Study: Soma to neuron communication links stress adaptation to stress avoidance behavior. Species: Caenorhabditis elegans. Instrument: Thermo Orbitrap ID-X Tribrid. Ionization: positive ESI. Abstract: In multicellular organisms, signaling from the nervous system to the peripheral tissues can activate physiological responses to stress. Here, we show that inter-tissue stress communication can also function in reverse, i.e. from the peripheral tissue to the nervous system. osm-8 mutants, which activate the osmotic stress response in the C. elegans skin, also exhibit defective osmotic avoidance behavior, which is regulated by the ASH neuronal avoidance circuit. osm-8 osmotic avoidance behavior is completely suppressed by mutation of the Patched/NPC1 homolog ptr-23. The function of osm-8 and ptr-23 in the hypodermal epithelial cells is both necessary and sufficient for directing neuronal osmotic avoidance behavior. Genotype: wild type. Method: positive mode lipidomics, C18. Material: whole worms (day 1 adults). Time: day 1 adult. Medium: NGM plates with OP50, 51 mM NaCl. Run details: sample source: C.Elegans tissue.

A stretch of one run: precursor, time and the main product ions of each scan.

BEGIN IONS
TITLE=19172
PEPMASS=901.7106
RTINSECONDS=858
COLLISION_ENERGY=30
119.9954 186
146.1651 360
155.1182 448
172.1435 999
313.1619 286
407.2109 201
589.5535 347
663.3562 238
END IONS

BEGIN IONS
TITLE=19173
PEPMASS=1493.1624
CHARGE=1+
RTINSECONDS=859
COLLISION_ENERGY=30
184.0524 46
184.0731 999
185.0775 40
775.6132 33
1228.2841 30
1253.8123 30
END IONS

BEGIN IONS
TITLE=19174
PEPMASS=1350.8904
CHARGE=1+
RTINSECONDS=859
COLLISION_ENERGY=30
283.2805 113
355.2495 123
388.4454 132
685.4376 468
686.4409 999
687.4424 658
688.4431 264
840.4762 151
976.0196 116
1114.0602 125
END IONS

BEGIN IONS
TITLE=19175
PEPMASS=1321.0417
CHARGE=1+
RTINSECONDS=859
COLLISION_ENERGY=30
373.8384 94
443.1531 92
495.2620 551
551.3285 999
607.3868 825
608.3942 164
663.4545 890
664.4567 115
1086.3092 115
1108.3484 97
END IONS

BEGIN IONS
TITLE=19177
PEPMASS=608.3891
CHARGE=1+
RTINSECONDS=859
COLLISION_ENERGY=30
383.1410 72
384.1440 66
439.2032 227
440.2067 311
495.2653 410
496.2691 999
551.3287 69
552.3312 309
608.3963 42
END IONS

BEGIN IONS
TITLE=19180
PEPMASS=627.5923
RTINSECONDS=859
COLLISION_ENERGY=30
71.0852 730
83.0852 749
85.1010 641
89.0594 999
90.0326 562
97.1009 979
159.1038 619
265.9307 591
END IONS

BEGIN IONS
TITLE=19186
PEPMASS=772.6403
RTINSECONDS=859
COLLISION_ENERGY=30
86.0601 44
95.0855 44
109.1014 37
170.0578 66
184.0731 999
185.0770 108
603.5338 231
604.5375 40
630.5586 48
631.5579 345
END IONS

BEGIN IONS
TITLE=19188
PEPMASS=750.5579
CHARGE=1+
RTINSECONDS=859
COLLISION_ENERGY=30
88.1120 999
184.0733 43
END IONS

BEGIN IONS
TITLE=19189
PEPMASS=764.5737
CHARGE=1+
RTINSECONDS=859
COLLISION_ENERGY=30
102.1275 999
END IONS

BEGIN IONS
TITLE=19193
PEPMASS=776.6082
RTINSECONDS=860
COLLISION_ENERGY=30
86.0963 31
184.0733 999
185.0765 133
END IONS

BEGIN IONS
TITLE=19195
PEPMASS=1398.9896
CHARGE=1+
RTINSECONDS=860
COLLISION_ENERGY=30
222.2186 942
240.1487 965
426.2062 843
628.8839 953
1244.2413 999
END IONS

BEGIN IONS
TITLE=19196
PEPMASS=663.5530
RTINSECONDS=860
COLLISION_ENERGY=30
383.1409 40
439.2030 247
495.2653 999
496.2687 125
551.3280 577
552.3312 96
607.3908 224
608.3940 43
663.5548 108
END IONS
